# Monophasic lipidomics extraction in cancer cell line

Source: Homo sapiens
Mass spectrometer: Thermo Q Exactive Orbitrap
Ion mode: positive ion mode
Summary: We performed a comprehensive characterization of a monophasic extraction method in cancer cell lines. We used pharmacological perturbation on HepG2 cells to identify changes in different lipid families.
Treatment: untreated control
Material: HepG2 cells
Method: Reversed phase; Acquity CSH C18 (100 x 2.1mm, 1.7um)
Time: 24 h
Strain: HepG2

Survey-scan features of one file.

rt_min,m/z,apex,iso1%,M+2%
14.93,857.8306,9.9e5,40,-
14.93,978.9234,9.0e5,-,-
14.93,861.7935,7.9e5,-,-
14.95,922.8785,4.7e6,68,18
14.95,857.7549,6.0e5,63,-
14.95,940.8264,4.0e5,-,-
14.96,1026.9410,2.6e6,76,-
14.96,1040.9564,9.4e5,61,29
14.96,760.5844,2.7e5,-,-
14.98,798.7124,3.7e6,60,18
14.98,1003.7292,9.2e5,52,-
14.98,1055.7619,4.7e5,60,27
14.99,961.8190,2.2e6,60,24
14.99,1052.9576,5.9e5,82,-
14.99,1032.8952,4.5e5,85,-
14.99,1149.7075,3.4e5,-,-
14.99,953.7839,2.5e5,-,-
15.00,987.8351,7.3e5,68,-
15.00,977.7914,4.0e5,72,22
15.00,890.8875,2.4e5,65,-
15.00,1081.7755,2.2e5,62,-
15.02,916.9034,6.1e5,69,-
15.02,1017.7459,4.9e5,63,-
15.02,1004.0082,4.4e5,71,32
15.02,397.3828,3.3e5,30,-
15.02,824.7285,2.7e5,61,-
15.03,897.7888,4.9e6,61,21
15.03,1008.8946,3.3e6,72,31
15.03,871.7738,1.0e6,74,25
15.03,411.3984,6.2e5,27,-
15.03,820.7401,3.7e5,-,-
15.03,1018.0234,3.0e5,63,-
15.03,938.9025,2.4e5,-,-
15.03,1137.7069,2.1e5,62,-
15.04,949.8198,2.0e6,69,24
15.04,913.7626,7.2e5,66,28
15.04,1013.8490,3.7e5,68,25
15.04,1078.9734,2.3e5,84,32
15.04,1069.7798,2.2e5,72,29
15.05,1034.9107,1.4e6,76,34
15.05,939.7773,9.4e5,65,27
15.05,862.8237,8.6e5,58,-
15.05,1043.7618,6.5e5,57,20
15.05,1060.9255,4.4e5,83,40
15.05,965.7938,3.4e5,71,30
15.05,751.5633,3.2e5,-,-
15.05,520.5095,2.4e5,-,-
15.05,1039.8661,2.2e5,63,-
15.06,836.8075,7.8e5,61,19
15.06,841.7637,2.1e5,78,-
15.06,850.7456,2.1e5,70,-
15.07,970.8796,1.8e6,76,-
15.09,975.8376,3.0e5,66,25
15.09,622.7839,2.5e5,-,-
15.10,881.7591,4.1e5,64,-
15.10,502.8250,3.8e5,-,-
15.11,600.8021,4.2e5,-,-
15.12,382.8657,1.1e6,-,-
15.12,262.9069,7.9e5,-,-
15.12,996.8959,4.6e5,79,-
15.12,480.8432,2.8e5,-,-
15.13,474.8258,2.4e5,-,-
15.13,360.8839,2.2e5,-,-
15.14,696.6658,2.9e6,55,13
15.14,1047.9830,5.7e5,90,37
15.14,701.6213,5.7e5,55,16
15.14,916.9066,3.5e5,72,-
15.14,315.2316,2.3e5,-,-
15.14,329.2473,2.1e5,-,-
15.15,722.6812,9.2e5,61,19
15.16,670.6500,8.9e5,42,14
15.16,386.3780,5.5e5,33,-
15.16,1021.9629,2.4e5,-,-
15.16,663.4543,2.1e5,42,-
15.17,979.8070,8.3e5,72,26
15.17,1083.7918,6.0e5,76,20
15.17,753.6517,2.3e5,-,-
15.18,748.6962,2.9e6,62,18
15.18,1042.9731,2.6e6,78,26
15.18,1057.7767,1.2e6,70,25
15.18,1054.9719,8.0e5,70,-
15.18,1177.7381,3.7e5,76,-
15.18,794.7238,2.3e5,-,-
15.18,915.8361,2.2e5,-,-
15.19,953.7927,1.8e6,64,25
15.19,989.8511,8.5e5,77,-
15.19,605.5504,5.6e5,38,-
15.19,633.5814,4.6e5,49,-
15.19,659.5964,2.3e5,58,-
15.20,764.5757,3.8e5,-,-
15.20,1068.9861,3.6e5,66,-
15.20,607.5664,3.1e5,-,-
15.20,579.5345,2.4e5,35,-
15.20,438.3798,2.1e5,-,-
15.22,990.9412,4.7e6,67,28
15.22,950.9086,1.6e6,60,21
15.22,927.7777,1.6e6,66,27
15.22,1031.7615,9.7e5,66,23
15.22,774.7119,8.2e5,50,17
15.23,1010.9103,1.5e6,82,35
15.23,885.7887,1.1e6,67,23
15.23,964.9219,7.1e5,58,23
15.23,1151.7217,3.0e5,70,26
15.23,991.8587,2.1e5,-,-
15.24,800.7284,8.6e5,58,20
15.24,750.5599,5.6e5,-,-
15.27,1036.9269,3.7e5,80,35
15.27,383.3675,3.6e5,36,-
15.28,826.7451,5.2e5,66,20
15.28,1026.8982,2.1e5,87,36
15.29,920.8662,2.6e6,64,24
15.30,894.8508,9.1e5,63,20
15.30,899.8048,2.2e5,-,-
15.31,972.8969,3.8e6,72,-
15.31,977.8523,8.9e5,69,26
15.32,951.8366,1.6e6,64,23
15.32,967.8105,2.7e5,69,29
15.33,925.8214,6.9e5,67,25
15.33,998.9125,3.2e5,89,-
15.35,864.8407,3.7e5,66,20
15.38,474.8264,2.1e5,-,-
15.41,424.3640,2.8e5,-,-
15.42,1007.8406,6.1e5,69,32
15.42,1028.9598,4.5e5,79,-
15.42,1017.8825,3.0e5,70,25
15.43,991.8668,3.4e6,66,24
15.43,1056.9902,2.6e6,78,31
15.43,1012.9270,1.8e6,90,49
15.43,1071.0057,1.3e6,75,30
15.43,981.8252,1.0e6,66,25
15.43,1002.9430,7.6e5,68,-
15.43,1111.8262,2.7e5,77,36
15.43,1083.0055,2.6e5,72,-
15.44,965.8516,5.4e6,67,23
15.44,1030.9743,4.9e6,71,26
15.44,1044.9898,2.3e6,73,31
15.44,1085.8101,4.9e5,69,26
15.45,750.7127,4.7e5,55,16
15.46,369.3517,3.5e6,29,4
15.46,724.6972,3.7e5,56,18
15.46,1004.9584,2.2e6,69,24
15.46,939.8365,2.1e6,65,23
15.46,1018.9738,9.9e5,68,26
15.46,955.8103,3.3e5,72,32
15.47,908.8656,1.2e6,64,22
15.47,978.9429,3.3e5,65,23
15.48,776.7289,3.3e5,55,17
15.48,913.8210,3.1e5,61,22
15.50,952.8851,3.2e5,70,26
15.54,1000.9287,1.2e6,76,-
15.54,1005.8826,3.1e5,69,27
15.56,979.8675,5.6e5,74,27
15.56,974.9130,2.2e6,67,27
15.59,948.8981,1.2e6,64,20
15.59,953.8534,3.0e5,71,26
15.60,649.5933,2.9e5,54,-
15.60,892.8717,6.5e5,64,20
15.60,897.8259,3.3e5,60,22
15.60,962.9508,2.7e5,70,22
15.61,922.8753,2.6e5,-,-
15.65,1019.8996,7.7e5,74,28
15.66,1014.9443,2.7e6,77,34
15.66,1085.0229,6.1e5,81,33
15.66,1099.0385,2.7e5,78,33
15.67,993.8838,1.7e6,68,25
15.67,1009.8575,3.4e5,67,30
15.67,1030.9755,2.4e5,74,-
15.68,988.9286,5.8e6,71,27
15.68,1059.0071,1.5e6,77,30
15.68,1073.0225,6.2e5,74,34
15.70,983.8424,2.5e5,65,28
15.70,1004.9554,2.2e5,61,-
15.71,962.9130,4.9e6,69,24
15.71,967.8682,1.3e6,69,25
15.71,1032.9910,1.3e6,71,27
15.71,1047.0068,5.7e5,76,28
15.72,936.8974,5.6e5,61,22
15.73,478.3901,2.3e6,-,-
15.73,980.9174,1.1e6,78,29
15.74,369.3522,2.6e6,30,4
15.74,752.7296,4.2e5,55,16
15.75,954.9021,5.7e5,78,26
15.79,1002.9444,4.5e5,72,-
15.79,950.9112,2.1e5,-,-
15.81,976.9289,5.6e5,67,26
15.82,1195.1281,2.1e5,84,39
15.83,990.9822,2.2e5,71,25
15.83,920.9034,4.9e5,66,26
15.83,982.9340,3.0e5,74,27
15.83,925.8572,2.7e5,63,23
15.90,1016.9599,6.3e5,73,30
15.90,995.9757,3.7e5,67,26
15.91,990.9443,8.8e5,70,27
15.91,995.8997,2.8e5,63,26
15.91,1061.0234,2.6e5,76,32
16.29,493.4092,3.5e5,-,-
16.46,492.4058,1.0e6,-,-
16.60,413.2670,7.6e5,-,-
16.62,1101.0123,7.3e5,81,35
17.01,279.1472,2.4e5,-,-
17.35,269.1000,6.0e5,-,-
17.37,366.2646,4.5e6,24,3
17.37,380.2802,1.6e6,-,-
17.37,479.3935,7.7e5,-,-
17.37,338.2331,2.8e5,-,-
17.38,352.2487,2.6e5,-,-
17.41,265.1439,7.1e5,17,-
17.42,414.2704,2.1e5,-,-
17.45,381.2837,4.0e5,-,-
17.61,279.1538,4.5e5,-,-
17.84,303.2258,2.7e5,16,-
17.84,289.2099,2.1e5,-,-
17.88,317.1154,2.2e5,-,-
17.94,263.2698,1.2e6,-,-
17.94,249.2541,8.6e5,15,-
17.98,365.1062,2.6e5,16,-
18.24,301.1414,4.6e6,17,2
18.24,404.8485,8.0e5,-,-
18.24,380.2802,7.1e5,-,-
18.24,284.8889,5.0e5,-,-
18.24,524.8083,4.3e5,-,-
18.24,764.7247,3.6e5,-,-
18.24,644.7668,3.1e5,-,-
18.24,884.6834,3.0e5,-,-
18.24,1004.6423,2.8e5,-,-
18.24,479.3934,2.3e5,17,-
18.26,982.6607,7.4e5,-,-
18.26,1102.6199,5.0e5,-,-
18.26,638.7588,2.2e5,-,-
18.27,742.7431,1.9e6,-,-
18.27,862.7020,1.1e6,-,-
18.27,1080.6371,4.9e5,-,-
18.27,736.7289,3.2e5,-,-
18.27,856.6875,2.8e5,-,-
18.27,502.8255,2.9e6,-,-
18.27,622.7842,2.7e6,-,-
18.28,366.2644,2.0e6,25,-
18.29,960.6784,7.7e5,-,-
18.29,976.6468,2.4e5,-,-
18.30,840.7196,9.1e5,-,-
18.30,1058.6555,5.8e5,-,-
18.30,1178.6148,4.1e5,-,-
18.30,954.6652,2.4e5,-,-
18.31,720.7612,1.2e6,-,-
18.31,938.6966,8.5e5,-,-
18.31,1156.6327,4.9e5,-,-
18.31,492.4056,3.6e5,-,-
18.32,818.7379,1.2e6,-,-
18.32,916.7148,8.2e5,-,-
18.32,1036.6737,6.6e5,-,-
18.32,1134.6508,5.1e5,-,-
18.33,600.8023,3.4e6,1,4
18.33,404.8386,3.6e5,-,-
18.33,518.8003,2.1e5,-,-
18.34,698.7796,1.1e6,-,-
18.34,796.7564,7.6e5,-,-
18.34,1014.6925,5.4e5,-,-
18.34,1112.6694,3.9e5,-,-
18.35,480.8438,1.6e6,-,-
18.36,262.9072,4.1e6,-,-
18.36,308.0914,1.7e6,11,-
18.36,348.0709,1.0e6,9,-
18.36,398.8405,4.9e5,-,-
18.37,894.7333,5.6e5,-,-
18.37,992.7104,3.8e5,-,-
18.38,1090.6876,2.4e5,-,-
18.38,360.8843,1.2e6,-,-
18.38,578.8210,7.8e5,-,-
18.39,676.7976,5.9e5,-,-
18.39,774.7745,4.1e5,-,-
18.39,872.7514,2.8e5,-,-
18.41,244.8967,2.5e5,-,-
18.43,1140.9865,2.4e5,-,-
18.48,458.8617,8.1e5,-,-
18.48,654.8158,2.3e5,-,-
18.49,556.8390,3.4e5,-,-
18.49,240.9253,3.4e5,-,-
18.49,338.9022,3.1e5,-,-
18.58,482.8069,2.3e5,-,-
